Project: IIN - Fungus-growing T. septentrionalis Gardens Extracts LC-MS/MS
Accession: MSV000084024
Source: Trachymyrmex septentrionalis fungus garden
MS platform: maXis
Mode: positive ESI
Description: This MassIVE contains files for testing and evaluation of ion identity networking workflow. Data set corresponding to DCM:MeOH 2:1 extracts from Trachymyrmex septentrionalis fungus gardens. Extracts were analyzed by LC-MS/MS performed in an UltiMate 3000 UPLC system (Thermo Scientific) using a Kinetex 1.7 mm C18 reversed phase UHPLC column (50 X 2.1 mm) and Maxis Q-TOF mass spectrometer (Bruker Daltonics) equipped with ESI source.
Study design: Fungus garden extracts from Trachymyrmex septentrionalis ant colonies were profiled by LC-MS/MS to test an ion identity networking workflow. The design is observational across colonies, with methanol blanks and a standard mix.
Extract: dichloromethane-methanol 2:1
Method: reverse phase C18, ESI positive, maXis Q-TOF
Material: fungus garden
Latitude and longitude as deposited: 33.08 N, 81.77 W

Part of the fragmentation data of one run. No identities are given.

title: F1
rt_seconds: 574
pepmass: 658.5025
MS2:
(207.0645;17)
(215.1665;21)
(225.0740;21)
(226.0405;16)
(282.2794;32)
(293.1986;18)
(309.0775;16)
(323.1306;18)
(325.0608;18)
(343.2262;25)
(343.9347;18)
(416.2347;33)
(417.2457;16)
(434.2133;16)
(434.2496;49)
(435.2496;46)
(487.3977;24)
(493.3234;16)
(542.8279;20)
(544.3539;40)
(546.3022;42)
(546.3748;145)
(547.3745;58)
(548.3411;20)
(548.3829;37)
(656.2323;20)
(656.4889;29)
(658.5037;999)
//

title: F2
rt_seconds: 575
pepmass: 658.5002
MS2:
(117.9633;22)
(137.0591;27)
(142.0803;23)
(215.0431;20)
(220.1264;25)
(225.0779;35)
(227.1001;21)
(259.0568;31)
(263.2514;20)
(283.1379;20)
(292.2268;21)
(304.1158;30)
(311.2198;31)
(313.0967;24)
(327.2166;20)
(414.2080;20)
(429.1786;23)
(434.2515;99)
(489.3802;24)
(500.3721;28)
(544.3639;25)
(546.3229;24)
(546.3838;250)
(547.3727;81)
(575.9662;26)
(595.5753;22)
(625.4742;30)
(658.5017;999)
//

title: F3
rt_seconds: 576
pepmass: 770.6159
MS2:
(145.1495;139)
(167.9931;129)
(184.0710;597)
(219.1005;153)
(228.0750;130)
(247.2324;133)
(262.2522;999)
(263.2595;226)
(273.2561;195)
(276.2750;206)
(290.2851;752)
(291.2871;270)
(300.2921;148)
(367.3347;219)
(396.3547;144)
(397.3563;181)
(476.1449;144)
(477.3278;161)
(554.4114;181)
(561.4829;223)
(562.4790;173)
(572.5449;346)
(573.5352;330)
(575.4990;198)
(590.5423;358)
(591.5518;254)
(603.5004;136)
(627.5241;233)
//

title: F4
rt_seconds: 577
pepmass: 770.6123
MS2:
(95.0836;106)
(121.1002;139)
(124.9951;90)
(135.1153;96)
(184.0709;539)
(225.2166;95)
(249.1130;84)
(262.2511;999)
(263.2400;123)
(280.2610;187)
(290.2793;390)
(291.2776;84)
(300.2913;101)
(323.1926;198)
(328.3242;132)
(340.2094;84)
(411.1096;101)
(424.3994;85)
(516.3451;132)
(560.5460;84)
(561.4813;235)
(561.5317;101)
(572.5405;189)
(573.5432;120)
(590.5705;115)
(603.5054;109)
(661.8878;99)
(666.5263;140)
//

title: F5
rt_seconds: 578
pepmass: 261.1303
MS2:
(111.0790;191)
(118.0614;83)
(199.0609;104)
(202.1632;137)
(202.8623;110)
(203.8734;94)
(204.0990;194)
(213.8853;147)
(229.8905;89)
(258.2203;80)
(261.1311;999)
//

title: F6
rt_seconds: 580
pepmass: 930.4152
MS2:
(120.9641;161)
(145.0859;130)
(164.0064;307)
(236.0358;90)
(299.0665;87)
(369.2586;104)
(375.1364;92)
(417.1452;95)
(439.2972;104)
(593.3555;96)
(599.5191;208)
(621.4790;392)
(621.5558;102)
(622.4978;292)
(624.4940;87)
(636.9850;126)
(640.5245;150)
(699.9341;104)
(719.4617;262)
(758.5131;93)
(762.4152;124)
(762.5093;999)
(763.5065;335)
(764.5123;164)
(784.5129;174)
(785.3797;85)
(870.7294;98)
(927.5978;90)
//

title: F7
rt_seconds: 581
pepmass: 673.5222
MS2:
(121.0949;52)
(136.1246;74)
(155.0165;62)
(177.0877;999)
(179.0952;50)
(182.0867;47)
(193.1182;460)
(194.1517;49)
(209.1495;72)
(240.2430;61)
(250.1533;55)
(265.1765;484)
(266.1825;48)
(313.2657;58)
(323.1989;48)
(337.2382;685)
(338.2383;113)
(349.1313;49)
(353.2668;71)
(402.3329;50)
(497.3774;108)
(497.4327;60)
(575.4975;122)
(576.5054;104)
(577.5105;62)
(611.4746;53)
(629.3616;71)
(670.4984;53)
//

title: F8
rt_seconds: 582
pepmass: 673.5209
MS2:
(107.1217;79)
(135.1152;80)
(140.1282;81)
(147.1159;87)
(171.1204;76)
(177.0881;999)
(178.0866;182)
(184.0704;118)
(190.9007;82)
(193.1180;255)
(194.1235;95)
(223.1497;81)
(239.2432;87)
(259.1338;74)
(265.1755;182)
(318.2585;75)
(337.2339;396)
(338.2325;174)
(345.2740;71)
(353.2523;74)
(421.2027;66)
(425.3240;67)
(426.3263;74)
(498.3810;151)
(569.3096;82)
(574.5129;84)
(575.5073;251)
(576.4614;113)
//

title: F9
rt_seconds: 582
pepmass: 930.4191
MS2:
(110.9998;80)
(120.9647;165)
(164.0091;409)
(164.0335;126)
(167.9795;88)
(223.0644;80)
(336.1148;74)
(337.2701;115)
(385.0572;71)
(430.9554;107)
(439.2203;100)
(531.1869;72)
(546.1304;87)
(579.1051;72)
(599.5130;198)
(600.5035;284)
(621.4886;165)
(638.9716;80)
(719.4630;155)
(720.4728;78)
(761.5073;74)
(762.5018;999)
(763.4954;304)
(784.4823;72)
(798.4354;75)
(851.5621;87)
(870.6800;89)
(927.5733;80)
//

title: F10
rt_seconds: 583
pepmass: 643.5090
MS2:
(133.9690;32)
(166.1230;30)
(177.0863;999)
(178.0901;69)
(179.1043;56)
(193.1138;178)
(193.1561;43)
(194.1241;41)
(202.1163;32)
(209.1251;40)
(251.1568;62)
(265.1741;51)
(327.2408;36)
(337.2320;366)
(338.2407;41)
(364.3211;32)
(409.2884;40)
(469.0929;35)
(497.3870;101)
(498.3790;52)
(583.2697;32)
(617.9058;43)
(618.4009;32)
//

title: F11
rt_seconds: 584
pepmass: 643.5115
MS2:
(151.0409;72)
(163.1097;114)
(173.1317;170)
(177.0536;138)
(177.0865;999)
(178.0907;63)
(193.1228;290)
(194.1175;135)
(203.1671;76)
(237.1880;70)
(249.1457;72)
(250.1086;84)
(254.9780;120)
(260.1261;96)
(276.1606;126)
(327.2383;99)
(337.2321;381)
(338.2338;143)
(338.2943;111)
(409.3045;71)
(411.3280;110)
(477.9922;128)
(497.3873;296)
(498.3863;139)
(519.3870;95)
(598.4022;95)
(640.5953;71)
(641.4945;112)
//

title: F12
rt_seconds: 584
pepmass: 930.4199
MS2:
(109.0983;210)
(120.9632;126)
(155.1100;138)
(164.0074;486)
(175.1364;159)
(266.1831;128)
(275.0861;144)
(281.0362;126)
(297.0076;126)
(339.2904;146)
(354.0425;155)
(355.3340;245)
(475.1876;167)
(483.0033;177)
(621.4802;457)
(622.4932;130)
(639.5318;146)
(704.3832;126)
(719.4672;138)
(720.4868;185)
(762.3478;138)
(762.5003;999)
(763.5024;488)
(764.5267;177)
(785.5052;150)
(848.6311;140)
(867.3870;192)
(869.6198;140)
//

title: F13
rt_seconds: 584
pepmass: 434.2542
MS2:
(138.0973;90)
(151.1468;78)
(166.9808;151)
(167.9925;999)
(168.9995;128)
(184.9850;52)
(194.1765;79)
(202.0199;55)
(223.1246;46)
(230.0017;58)
(230.0345;79)
(235.2354;95)
(253.0689;83)
(281.8080;79)
(312.8131;36)
(327.7965;66)
(335.1287;43)
(373.0734;87)
(431.4254;43)
(432.2752;47)
(434.2491;602)
//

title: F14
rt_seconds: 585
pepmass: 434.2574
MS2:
(109.1012;63)
(133.8309;59)
(164.9716;92)
(166.9856;100)
(167.9924;999)
(168.1688;34)
(168.9792;90)
(169.9972;77)
(217.0495;47)
(322.2626;95)
(332.1898;83)
(387.2369;69)
(416.2480;65)
(432.3942;52)
(434.2569;416)
//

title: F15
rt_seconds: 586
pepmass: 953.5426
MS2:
(149.0592;177)
(163.1128;105)
(164.1218;87)
(201.0929;52)
(205.1237;163)
(213.0899;70)
(332.1328;49)
(397.1849;55)
(415.1770;422)
(416.1767;131)
(527.3228;51)
(529.2266;57)
(554.0014;51)
(563.2294;999)
(564.2379;429)
(576.4942;66)
(619.2919;712)
(620.2922;395)
(621.3221;59)
(675.3576;724)
(676.3660;218)
(677.3583;93)
(729.2953;104)
(731.3137;57)
(731.4096;439)
(732.4186;191)
(733.4230;55)
(767.3423;93)
//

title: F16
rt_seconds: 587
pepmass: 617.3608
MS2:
(192.2079;89)
(203.1401;84)
(219.1747;999)
(220.1775;128)
(221.1692;92)
(246.2237;93)
(289.1183;112)
(291.1039;177)
(291.9306;90)
(333.1189;218)
(334.1106;93)
(338.1157;86)
(349.9805;93)
(351.1254;476)
(367.2319;103)
(395.9568;103)
(433.1644;125)
(476.2697;138)
(477.2577;116)
(477.7661;89)
(478.0062;131)
(487.3173;91)
(493.1797;99)
(506.2329;100)
(553.1617;85)
(558.0193;153)
(565.3633;92)
(569.2963;186)
//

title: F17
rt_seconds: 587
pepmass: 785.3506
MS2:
(107.0477;458)
(121.0637;84)
(149.0628;200)
(171.0927;158)
(177.1293;107)
(184.0292;153)
(184.0731;594)
(201.0784;107)
(201.1288;107)
(205.1238;308)
(219.1691;256)
(297.1069;91)
(309.2920;104)
(415.1693;224)
(453.2197;91)
(457.1833;88)
(457.2185;97)
(513.2148;114)
(513.2646;97)
(563.2368;999)
(564.2252;172)
(619.2841;198)
(620.2834;195)
(620.3223;152)
(621.2993;117)
(737.5942;155)
(769.4224;87)
(783.2133;91)
//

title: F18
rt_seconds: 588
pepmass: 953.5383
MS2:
(107.0808;75)
(149.0562;79)
(163.1138;169)
(205.1195;321)
(215.0976;91)
(219.1690;65)
(233.1735;68)
(268.1242;64)
(311.1682;73)
(415.1801;278)
(453.9051;66)
(471.2145;69)
(473.2456;64)
(563.2292;922)
(564.2275;258)
(565.2402;78)
(569.3055;66)
(619.2911;999)
(620.2562;116)
(620.2972;172)
(621.2881;113)
(675.3547;472)
(676.3496;330)
(711.2823;90)
(712.2833;64)
(731.4132;323)
(732.4089;197)
(733.4060;94)
//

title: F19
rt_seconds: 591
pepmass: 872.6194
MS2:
(233.1709;97)
(249.2170;159)
(277.2300;97)
(280.0165;146)
(332.1444;111)
(337.2633;139)
(374.1806;188)
(420.2033;222)
(437.2246;109)
(479.2495;111)
(529.4536;120)
(532.3504;113)
(613.3602;118)
(704.4758;98)
(733.5497;129)
(757.5325;111)
(758.8163;102)
(760.4722;170)
(760.5110;133)
(789.5550;102)
(811.0778;102)
(812.5838;122)
(828.8328;104)
(855.5234;100)
(869.6354;122)
(870.5963;374)
(870.7850;131)
(872.6194;999)
//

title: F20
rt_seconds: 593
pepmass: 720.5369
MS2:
(111.1172;122)
(120.9681;99)
(182.1959;84)
(184.9737;118)
(227.1918;121)
(234.1511;103)
(278.1416;195)
(325.1510;106)
(387.1846;109)
(390.2614;130)
(391.2823;85)
(436.2723;462)
(437.2549;91)
(452.2952;138)
(453.2222;123)
(495.2125;100)
(496.2762;162)
(497.2710;92)
(518.1406;104)
(548.4025;115)
(567.3243;88)
(576.5015;147)
(577.5152;88)
(579.3643;94)
(580.3461;91)
(608.4219;246)
(693.2613;97)
(720.5287;999)
//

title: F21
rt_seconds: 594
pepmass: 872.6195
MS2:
(131.0300;61)
(289.1691;59)
(292.0587;66)
(298.1393;62)
(314.1382;73)
(316.1626;68)
(331.2140;77)
(362.1627;155)
(413.0697;59)
(433.2903;71)
(434.2176;73)
(436.3145;57)
(443.2670;64)
(472.0244;80)
(491.1678;68)
(504.2553;80)
(615.3747;70)
(704.5013;57)
(706.6253;76)
(760.5117;72)
(785.4736;64)
(812.5969;66)
(812.6366;70)
(813.6187;91)
(869.6586;68)
(870.5936;101)
(870.6402;110)
(872.6209;999)
//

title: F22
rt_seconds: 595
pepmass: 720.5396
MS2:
(111.1200;194)
(216.1394;129)
(229.1933;110)
(234.1567;117)
(278.1396;120)
(324.1484;388)
(326.1505;106)
(366.1476;148)
(374.2634;106)
(384.1517;132)
(436.2754;175)
(452.3009;216)
(496.2387;165)
(496.2906;559)
(502.3802;113)
(503.4162;149)
(522.3430;108)
(548.3593;124)
(548.3995;153)
(565.4320;106)
(577.5066;127)
(599.4988;112)
(608.4146;992)
(609.4313;263)
(621.4925;113)
(716.6522;146)
(717.4892;179)
(720.5436;999)
//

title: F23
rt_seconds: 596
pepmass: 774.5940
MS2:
(167.0522;86)
(173.1129;87)
(184.0755;351)
(203.1513;106)
(219.1737;512)
(249.0637;102)
(263.2409;96)
(293.1877;198)
(294.1969;97)
(304.2651;92)
(313.2694;140)
(340.9519;90)
(497.3299;98)
(510.3511;87)
(511.3588;999)
(512.3627;569)
(513.3757;203)
(555.4252;328)
(556.4183;238)
(563.3618;104)
(648.4646;95)
(703.5255;139)
(717.5374;115)
(759.5557;147)
(771.7734;88)
(772.3439;92)
(772.6237;105)
(774.5874;899)
//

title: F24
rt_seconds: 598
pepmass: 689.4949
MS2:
(146.1008;74)
(169.0468;44)
(191.1316;61)
(196.8878;43)
(203.0200;65)
(209.1122;59)
(336.1445;56)
(354.1278;46)
(365.3826;54)
(406.0560;60)
(422.2249;45)
(422.2652;75)
(433.3374;54)
(447.2962;44)
(466.2543;69)
(467.2531;54)
(496.3300;82)
(504.3495;50)
(509.5021;53)
(521.3264;68)
(525.1385;52)
(547.2835;58)
(577.3799;289)
(578.3681;115)
(579.4186;85)
(650.0417;52)
(687.6501;48)
(689.4974;999)
//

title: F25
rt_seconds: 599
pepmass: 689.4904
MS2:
(173.0760;52)
(176.1160;75)
(195.0578;55)
(214.0316;61)
(283.1909;44)
(310.2641;59)
(313.2761;85)
(316.0809;49)
(337.1261;44)
(337.1486;61)
(357.2734;41)
(370.8195;50)
(381.0429;59)
(391.3029;49)
(403.1551;56)
(407.2905;76)
(446.4332;67)
(465.2493;51)
(466.2277;53)
(466.2765;55)
(467.2979;43)
(575.4902;58)
(577.3696;199)
(578.3824;136)
(579.3734;61)
(580.3908;52)
(680.5269;45)
(689.4967;999)
//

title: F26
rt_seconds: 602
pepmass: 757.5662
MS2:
(95.0809;45)
(119.0877;77)
(133.9606;53)
(164.0103;45)
(183.0461;48)
(184.0707;333)
(263.2289;68)
(292.1000;48)
(315.2656;48)
(327.2260;50)
(331.1310;55)
(331.1802;46)
(337.1634;53)
(363.1769;61)
(403.2579;73)
(419.2435;55)
(432.2471;64)
(515.3831;129)
(516.3749;71)
(559.6376;74)
(599.5047;71)
(621.4822;74)
(645.4539;165)
(646.4594;105)
(672.0884;59)
(691.5712;44)
(755.7223;48)
(757.5694;999)
//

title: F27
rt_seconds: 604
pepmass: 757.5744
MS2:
(123.1146;96)
(161.1334;102)
(164.0072;198)
(184.0729;612)
(189.1477;113)
(203.1695;142)
(239.0257;119)
(276.1259;207)
(281.1346;113)
(337.2849;165)
(360.3336;107)
(431.2578;162)
(431.2934;135)
(432.2402;108)
(433.2328;147)
(449.2700;145)
(467.1028;121)
(475.1557;144)
(511.2561;107)
(515.3992;107)
(573.5134;119)
(576.5042;136)
(621.4775;145)
(661.4238;99)
(695.5192;119)
(711.5187;141)
(755.4871;133)
(757.5787;999)
//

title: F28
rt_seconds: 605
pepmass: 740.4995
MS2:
(95.0965;34)
(97.0637;34)
(119.0829;32)
(123.1123;59)
(133.0952;50)
(135.1104;63)
(163.1413;52)
(245.2143;41)
(246.2244;36)
(263.2286;249)
(264.2384;38)
(306.2710;112)
(323.1917;32)
(337.2678;68)
(574.4852;37)
(599.4842;999)
(600.4913;659)
(601.4818;121)
(679.0205;31)
//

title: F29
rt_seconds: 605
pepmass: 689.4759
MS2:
(137.1289;48)
(149.1320;64)
(205.0509;63)
(213.0475;84)
(223.0500;50)
(253.2681;37)
(299.1661;51)
(326.3033;45)
(327.2191;48)
(328.2402;42)
(351.0681;46)
(353.1165;43)
(355.1297;66)
(448.2295;37)
(465.2314;77)
(466.2414;100)
(467.2258;40)
(521.3029;55)
(577.3596;369)
(578.3702;135)
(579.3701;262)
(579.4674;36)
(580.3828;41)
(605.4991;38)
(641.5105;37)
(686.8199;39)
(687.0543;43)
(689.4808;999)
//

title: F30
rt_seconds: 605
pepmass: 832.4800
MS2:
(148.9349;180)
(216.9163;107)
(231.0979;130)
(236.0193;201)
(257.9860;81)
(437.1902;106)
(440.2145;117)
(455.9633;80)
(474.3134;84)
(516.1713;90)
(523.4474;91)
(552.3359;114)
(554.2796;163)
(576.3821;115)
(599.4168;96)
(599.4548;133)
(599.5652;160)
(600.4974;81)
(601.5364;80)
(617.5384;133)
(640.5461;94)
(661.3839;130)
(688.2756;83)
(706.4835;92)
(717.4732;138)
(800.4376;113)
(830.6771;105)
(832.4905;999)
//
